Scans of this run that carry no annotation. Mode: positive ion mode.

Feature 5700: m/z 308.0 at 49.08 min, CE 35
strong (>30%): 244.0 279.9 265.8 201.9
medium (5-30%): 245.0 208.9 280.9 208.0 174.7 174.9 266.9 222.9 246.0 177.0
weak (<5%): 216.0 180.0 237.8 202.9 239.7 238.0 281.8 209.8 173.8 181.0 260.9 257.8 105.8 175.9 217.0 106.0 290.9 167.1 227.0 288.5 238.9 151.2

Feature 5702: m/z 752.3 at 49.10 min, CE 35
strong (>30%): 311.0 558.8 540.8 734.9 734.5
medium (5-30%): 717.0 558.3 505.0 716.6 698.8 699.1 293.1 574.3 540.3 275.2 523.2 522.9 479.1 469.1 468.9 733.3 716.1 468.7 707.2 733.6 575.3 732.4 681.1 701.1 530.1 590.3
weak (<5%): 706.9 732.9 714.8 486.9 573.3

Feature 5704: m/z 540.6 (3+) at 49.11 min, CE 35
strong (>30%): 736.4 736.7
medium (5-30%): 737.2 491.2 509.5 509.7 497.7 679.8
weak (<5%): 525.5 498.2 582.6 525.9 482.0 626.2 583.1 456.1 680.1 404.6 510.3 510.5 727.5 483.6 808.3 524.9 680.9 521.1 728.3 337.4 626.9 475.6 521.4 504.0 627.1 521.9 453.8 483.8

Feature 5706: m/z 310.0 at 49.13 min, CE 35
strong (>30%): 281.9 246.0 267.8
medium (5-30%): 203.9 243.9 245.0 246.9 281.0 201.9 176.9 209.0 283.0 208.0 268.9 266.8 174.9 180.0
weak (<5%): 203.0 210.0 211.0 202.8 210.3 239.9 224.8 265.8 217.9 284.0 253.1 205.0 279.9 176.0 106.0 294.1 273.1 293.1 251.3

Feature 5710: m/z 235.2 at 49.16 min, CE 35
strong (>30%): 85.9
medium (5-30%): 86.9

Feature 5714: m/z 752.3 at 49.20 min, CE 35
strong (>30%): 311.1 275.1 293.2 541.1 717.1 716.8 558.9 558.6 523.2
medium (5-30%): 522.9 540.7 505.2 574.4 735.0 487.2 469.1 699.1 383.2 294.1 734.8 733.9 733.0 487.0 542.1 698.8 276.1 504.8 257.4 733.5 718.0 662.9 401.2 524.0 574.8 365.2 239.0

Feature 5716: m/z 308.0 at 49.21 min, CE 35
strong (>30%): 279.9 244.0 265.8 201.9
medium (5-30%): 245.0 280.9 174.9 209.0 208.0 267.0 215.9
weak (<5%): 222.8 179.9 202.9 177.0 237.8 246.0 290.9 176.8 238.0 245.8 266.4 262.1 251.6 180.9 165.8 105.9 210.0 289.1 281.8 179.0 175.8

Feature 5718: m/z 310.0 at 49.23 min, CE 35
strong (>30%): 281.9 246.0 267.9 244.0 203.9
medium (5-30%): 247.0 245.0 282.9 280.9 201.9 176.9 209.0 266.9 268.9 207.9 240.0
weak (<5%): 211.1 179.9 203.0 210.1 224.9 209.9 174.7 210.8 293.0 204.9 175.0 215.9 291.2 252.8 176.0 239.7 279.7 283.9 278.9 271.7

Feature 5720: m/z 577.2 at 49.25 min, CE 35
strong (>30%): 415.0
medium (5-30%): 416.0
weak (<5%): 557.1 532.1

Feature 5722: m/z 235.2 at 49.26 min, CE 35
strong (>30%): 85.9
medium (5-30%): 86.9
weak (<5%): 194.9

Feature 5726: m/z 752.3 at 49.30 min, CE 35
strong (>30%): 293.1 311.1 275.0 275.2 541.1 717.2 717.0 523.0
medium (5-30%): 505.0 505.2 487.0 540.8 699.1 733.1 707.2 681.1 558.8 734.9 257.2 239.3 591.2 524.9 574.1 732.1 717.9 525.1 469.2 709.3 732.7 451.0 383.1 728.8 542.1 663.1 733.9 719.2

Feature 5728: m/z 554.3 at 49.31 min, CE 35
strong (>30%): 518.9 536.8 289.0
medium (5-30%): 500.9 500.6 271.1 518.2 536.1 547.6 520.0
weak (<5%): 482.1 253.0 538.3 483.1 489.0 482.9 537.9 533.7 494.9 407.3 541.6 543.1 519.8 461.2 496.0 535.2 307.1 461.4 535.0 465.1 534.2 530.3 548.3 472.5 504.8 412.2

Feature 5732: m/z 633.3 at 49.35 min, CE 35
strong (>30%): 601.1 510.1 602.1
medium (5-30%): 511.1 460.1 478.0
weak (<5%): 589.3 461.0 478.3 461.3 589.1 287.1 498.0 599.0 479.1 583.2 286.8 599.4 600.1 590.3 600.3 490.1 438.1 480.0 442.1 491.2 614.9 550.4 337.1

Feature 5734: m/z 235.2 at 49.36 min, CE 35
strong (>30%): 85.9
medium (5-30%): 86.9
weak (<5%): 194.8

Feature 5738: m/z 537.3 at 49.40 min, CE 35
strong (>30%): 518.9 500.9 289.0 271.0
medium (5-30%): 482.9 518.2 253.0 484.9 464.9 520.9 519.9 217.0
weak (<5%): 281.0 235.2 296.9 501.9 520.5 447.6 484.2 502.9 519.6 465.3 379.0 498.1 314.8 376.1 230.9 520.3 466.8 270.1 475.1 212.9 500.0 456.5 439.1 397.1

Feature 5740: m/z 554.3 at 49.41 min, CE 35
strong (>30%): 518.9 536.8 289.0
medium (5-30%): 500.9 500.6 271.0 270.9 547.5 482.8
weak (<5%): 519.9 483.0 547.9 491.0 538.0 538.4 538.2 519.7 526.1 473.4 530.1 535.7 289.9 543.0 534.9 464.6 456.9 535.1 474.0 407.1 480.7 253.0 481.3 396.2 498.4 291.2 481.9

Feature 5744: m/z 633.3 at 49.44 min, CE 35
strong (>30%): 601.1 510.1 602.1
medium (5-30%): 511.1 460.1
weak (<5%): 478.1 477.9 461.2 599.1 479.0 287.0 498.1 337.2 600.1 589.2 479.3 398.8 556.9 480.1

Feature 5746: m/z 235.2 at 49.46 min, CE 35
strong (>30%): 85.9
medium (5-30%): 86.9
weak (<5%): 195.0

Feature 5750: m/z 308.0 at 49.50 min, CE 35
strong (>30%): 279.9 244.0 265.8 201.9
medium (5-30%): 245.0 280.8 209.0 207.9 174.8 266.8
weak (<5%): 245.9 179.9 237.8 222.9 289.0 202.9 216.0 177.0 175.7 165.9 209.9 225.0 298.1 291.0 181.0

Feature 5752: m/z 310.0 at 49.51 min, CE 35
strong (>30%): 281.9 246.0 267.8 244.0
medium (5-30%): 203.8 244.9 246.9 209.0 282.9 281.0 201.8 266.9 176.9 268.9 266.6 180.0 210.0 239.9 208.0
weak (<5%): 211.0 202.8 174.9 224.9 268.6 279.8 175.8 204.9 204.7 241.9 217.9 196.9 237.0 265.9 215.8 222.9 216.0

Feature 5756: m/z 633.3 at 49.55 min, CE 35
strong (>30%): 601.1 510.1 602.1
medium (5-30%): 511.0 460.1
weak (<5%): 478.0 287.0 461.2 600.2 589.3 600.0 599.2 479.0 398.9 589.1 498.2 460.9 615.0 556.8 385.3

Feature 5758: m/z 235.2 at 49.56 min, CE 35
strong (>30%): 85.9
medium (5-30%): 86.9

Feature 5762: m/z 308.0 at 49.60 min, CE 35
strong (>30%): 279.9 244.0 265.9 201.9
medium (5-30%): 244.8 245.0 280.8 209.0 174.8 281.0 208.0 266.9 245.9
weak (<5%): 179.9 237.9 222.9 289.2 202.8 177.0 267.9 268.0 105.9 281.9 281.5 216.1 281.6 178.9 166.0 297.9 286.2 246.2 195.0 176.0 210.0 228.2 289.9

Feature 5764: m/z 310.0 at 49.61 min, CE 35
strong (>30%): 281.9 267.8 246.0
medium (5-30%): 244.0 204.0 245.0 246.9 201.9 282.9 176.8 281.0 209.0 202.9 266.8 208.0 174.8
weak (<5%): 210.0 268.8 211.0 239.9 180.0 175.7 291.1 224.9 177.8 205.0 105.9 252.8 182.0 253.2 265.7 176.0 247.8 279.9 216.0 238.9

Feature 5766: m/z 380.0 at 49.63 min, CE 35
strong (>30%): 311.9 310.9
medium (5-30%): 312.9 309.9

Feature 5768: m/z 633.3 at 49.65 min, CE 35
strong (>30%): 601.1 510.1 602.1
medium (5-30%): 511.1 460.1 478.1
weak (<5%): 600.3 461.1 479.0 615.2 599.1 583.2 557.9 588.3 286.9 613.0 589.1 551.1 461.3 542.7 460.8 371.0 586.6 415.1 465.9 613.2 489.9 457.4 337.2 369.2 503.6

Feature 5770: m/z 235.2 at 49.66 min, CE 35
strong (>30%): 86.0
medium (5-30%): 87.0

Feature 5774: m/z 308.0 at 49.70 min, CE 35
strong (>30%): 244.0 279.9 265.9 201.9
medium (5-30%): 245.0 209.0 174.9 280.9 266.9 208.0
weak (<5%): 237.8 180.0 216.0 222.9 202.8 210.1 246.0 203.0 215.8 177.0 194.8 291.1 175.8 289.2 286.1

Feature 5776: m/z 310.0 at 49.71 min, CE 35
strong (>30%): 281.9 246.0 267.8 244.0
medium (5-30%): 203.9 245.0 246.8 247.0 282.9 280.9 201.9 266.9 176.8 209.0 210.0
weak (<5%): 239.9 205.0 174.9 266.6 268.8 269.0 208.0 203.0 247.9 241.8 224.8 211.0 266.0 210.8 217.9 195.0 218.0 180.1 181.0 207.7 279.9

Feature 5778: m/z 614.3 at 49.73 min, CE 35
strong (>30%): 467.1
medium (5-30%): 449.2 468.1 450.2 596.1 308.0
weak (<5%): 364.1 539.2 597.1 365.2 289.1 451.1 485.0 271.2 540.2 290.1 531.8 398.2 400.1 399.0 307.0 308.9

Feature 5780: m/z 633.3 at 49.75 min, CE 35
strong (>30%): 601.1 510.1 602.1
medium (5-30%): 511.2
weak (<5%): 460.1 478.1 599.2 600.2 461.2 479.2 616.1 511.7 615.2 457.2 371.2 287.0 461.0 556.0

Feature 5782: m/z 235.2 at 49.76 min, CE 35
strong (>30%): 86.0
medium (5-30%): 87.0

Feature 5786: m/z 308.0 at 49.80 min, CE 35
strong (>30%): 244.0 279.9 265.9 201.9
medium (5-30%): 245.0 209.0 280.9 175.0 208.1 266.8
weak (<5%): 246.0 238.0 179.9 222.9 202.9 177.0 281.9 166.8 215.9 165.8 291.3 187.9 294.9 175.9 210.0 218.2 242.6 208.6

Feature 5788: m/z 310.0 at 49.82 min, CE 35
strong (>30%): 281.9 267.8 245.9
medium (5-30%): 243.9 203.9 245.0 246.9 283.0 201.8 280.9 176.8 266.8 208.0 208.9 209.1 268.8
weak (<5%): 202.9 210.0 211.0 224.9 174.8 240.0 179.9 265.8 204.9 239.7 175.9 217.9 181.9 194.9 247.9 241.9 168.0 291.2 196.8 215.7

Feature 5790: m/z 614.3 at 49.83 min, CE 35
strong (>30%): 467.2 449.2
medium (5-30%): 468.1 450.1 308.0 596.1
weak (<5%): 539.2 364.1 597.2 289.1 450.9 233.0 540.2 451.2 365.1 532.0 596.8 271.1 399.2 484.9 533.1

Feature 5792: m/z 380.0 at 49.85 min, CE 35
strong (>30%): 311.9 310.9
medium (5-30%): 312.9 309.9

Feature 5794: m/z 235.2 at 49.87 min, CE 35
strong (>30%): 86.0
medium (5-30%): 87.0

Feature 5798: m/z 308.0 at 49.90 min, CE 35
strong (>30%): 280.0 243.9 265.8 201.9
medium (5-30%): 244.9 280.9 209.0 174.9 207.9 216.0
weak (<5%): 266.8 180.0 237.9 203.0 246.1 177.1 239.8 223.0 167.0 245.8 291.0 289.1 289.0 175.9 281.9 260.9 210.1 297.8 165.9

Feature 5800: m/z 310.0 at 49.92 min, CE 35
strong (>30%): 281.9 245.9 267.8 203.9
medium (5-30%): 243.9 244.9 246.9 282.9 280.8 201.9 176.9 266.8 209.0 268.8 210.0 211.0 208.0 174.9
weak (<5%): 202.8 210.8 239.9 218.1 179.9 291.1 265.9 217.0 215.9 247.9 224.9 278.9 253.1 239.7 273.1 181.9 241.8 242.0

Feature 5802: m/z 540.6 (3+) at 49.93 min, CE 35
strong (>30%): 736.8 736.3 737.2
medium (5-30%): 491.2 525.5 509.6 509.8 509.4 737.8 491.8 497.7 680.3 679.7
weak (<5%): 497.5 582.6 626.3 526.0 510.1 680.8 626.1 453.9 456.1 498.3 481.8 727.7 498.0 521.2 536.4 492.5 801.8 994.4 483.8 289.0 529.2 497.1 522.0

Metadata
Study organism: Lotus japonicus
MS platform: LTQ-FT (Thermo Fisher Scientific)
Sample: organism: Lotus japonicus; ecotype: MG-20; tissue: stem
Title: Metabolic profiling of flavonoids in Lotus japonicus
